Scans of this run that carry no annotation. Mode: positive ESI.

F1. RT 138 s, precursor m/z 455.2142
# m/z  Height
116.071  19
149.071  5
167.084  4
195.077  90
196.080  11
213.087  3
223.072  100
224.074  16
294.142  8
322.136  4

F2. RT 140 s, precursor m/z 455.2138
# m/z  Height
116.070  9
167.084  3
179.081  4
195.077  72
196.079  8
223.072  100
224.075  14
232.145  3
294.146  7
322.142  7

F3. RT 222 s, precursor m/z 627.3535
# m/z  Height
162.102  6
172.109  6
175.119  6
180.102  16
189.088  8
215.138  6
235.119  9
243.085  6
303.172  14
304.171  7
325.150  8
446.223  5
533.816  7
542.019  10
585.372  7
623.036  10
624.034  100
625.033  17

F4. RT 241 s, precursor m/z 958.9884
# m/z  Height
101.072  6
185.093  6
216.099  11
228.134  8
229.122  6
234.125  6
246.145  15
262.119  5
295.143  15
313.151  17
333.176  7
375.203  7
412.219  9
413.205  4
430.229  100
431.233  22
446.243  5
543.314  9

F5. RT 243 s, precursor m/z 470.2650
# m/z  Height
86.096  3
124.079  4
126.092  3
150.059  8
156.075  4
166.087  20
180.103  5
255.065  5
281.132  7
285.162  5
343.162  5
344.172  32
345.181  100
346.185  21
347.193  5
411.245  3
468.245  4
470.264  31

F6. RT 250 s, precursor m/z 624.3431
# m/z  Height
477.990  4
540.006  12
558.017  4
622.029  100

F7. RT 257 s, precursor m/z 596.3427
# m/z  Height
343.166  41
344.172  100
345.176  48
346.179  6
468.249  14
469.255  13
470.265  20
471.269  5
593.331  27
594.336  12
596.351  4

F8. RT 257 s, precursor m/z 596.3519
# m/z  Height
343.166  48
344.172  100
345.177  53
346.181  6
468.251  14
469.255  12
470.265  33
471.271  7
593.331  22
594.335  11
596.350  6

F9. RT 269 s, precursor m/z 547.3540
# m/z  Height
70.065  3
123.116  2
160.073  4
351.137  2
388.283  2
494.015  2
497.242  3
529.335  3
530.339  2
547.354  100

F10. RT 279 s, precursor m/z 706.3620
# m/z  Height
398.185  4
458.208  100
459.212  32
460.215  6
511.271  3
582.280  6
583.290  5
584.300  8
644.011  5
706.361  53

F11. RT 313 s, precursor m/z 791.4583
# m/z  Height
429.259  2
791.455  100

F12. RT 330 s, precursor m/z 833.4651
# m/z  Height
833.305  3
833.464  100

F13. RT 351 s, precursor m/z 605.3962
# m/z  Height
325.253  25
353.248  9
371.258  21
400.246  8
408.242  78
408.743  46
409.248  25
409.750  8
417.247  32
417.749  19
418.251  10
426.253  100
426.755  61
427.217  29
427.253  23
428.221  6
445.227  41
446.229  11

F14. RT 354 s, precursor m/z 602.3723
# m/z  Height
325.254  32
353.251  9
371.258  29
408.242  84
408.744  49
409.244  22
411.252  9
417.248  49
417.748  26
426.252  100
426.754  77
427.219  40
427.251  30
428.225  12
445.228  58
446.233  12
447.238  9
463.238  9

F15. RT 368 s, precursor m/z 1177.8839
# m/z  Height
339.269  6
355.264  3
357.280  100
358.283  26
359.286  3
373.275  5
375.290  17
376.293  4
785.591  11
786.596  6

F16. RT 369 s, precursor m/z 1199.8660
# m/z  Height
413.267  100
414.271  30
415.282  94
416.285  23
417.289  4
433.293  11
807.574  14
808.577  7

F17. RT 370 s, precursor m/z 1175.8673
# m/z  Height
339.270  6
355.264  16
356.266  4
357.279  100
358.283  25
359.285  4
373.275  22
374.278  5
375.289  14
376.292  3
783.577  9
784.580  5
785.591  5

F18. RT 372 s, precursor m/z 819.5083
# m/z  Height
355.265  4
413.266  9
429.231  61
430.229  12
435.247  6
447.242  100
448.243  22
465.256  32
466.258  5
819.509  82

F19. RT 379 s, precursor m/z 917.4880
# m/z  Height
169.053  2
917.487  100

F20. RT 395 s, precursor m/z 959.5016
# m/z  Height
132.988  5
959.500  100

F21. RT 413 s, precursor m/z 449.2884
# m/z  Height
109.102  7
285.189  4
395.314  3
413.315  5
449.289  100

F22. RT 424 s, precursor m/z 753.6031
# m/z  Height
135.119  7
149.132  15
151.146  6
163.149  10
177.162  15
181.121  7
191.179  5
195.138  11
209.155  7
223.169  5
241.191  5
249.183  8
263.199  7
323.273  9
341.283  16
359.294  100
360.300  23
361.305  7

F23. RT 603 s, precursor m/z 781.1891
# m/z  Height
132.990  3
184.890  5
223.064  4
241.099  2
299.064  6
300.077  3
343.016  2
355.068  10
356.067  4
357.069  5
361.029  3
365.199  2
371.099  3
372.100  3
400.734  3
425.217  3
501.025  2
781.186  100

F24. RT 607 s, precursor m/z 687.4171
# m/z  Height
123.040  5
235.128  8
237.110  7
249.115  6
253.106  6
265.103  5
267.133  6
685.438  47
687.418  100

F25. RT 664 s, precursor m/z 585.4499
# m/z  Height
121.062  5
123.042  5
137.056  7
147.010  4
181.085  4
189.052  4
195.100  6
211.095  5
223.095  7
237.111  5
311.148  6
529.385  5
581.368  4
582.360  10
583.277  4
583.327  4
583.372  9
585.448  100

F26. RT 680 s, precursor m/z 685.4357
# m/z  Height
685.435  100

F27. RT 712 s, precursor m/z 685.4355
# m/z  Height
80.948  4
90.976  7
123.041  3
132.987  5
158.964  12
175.032  6
175.955  3
195.100  4
197.076  4
209.076  4
216.925  13
683.327  6
683.430  9
683.622  4
685.437  100

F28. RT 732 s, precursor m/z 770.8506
# m/z  Height
90.977  4
158.964  13
226.952  100
280.894  4
294.940  4
362.927  19
430.914  10

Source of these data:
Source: Acinonyx jubatus
Instrument: maXis
Method: C18 positive ESI maXis
Health: healthy
Treatment: diet change to new meat diet
Material: feces
Time: Day 9
Study: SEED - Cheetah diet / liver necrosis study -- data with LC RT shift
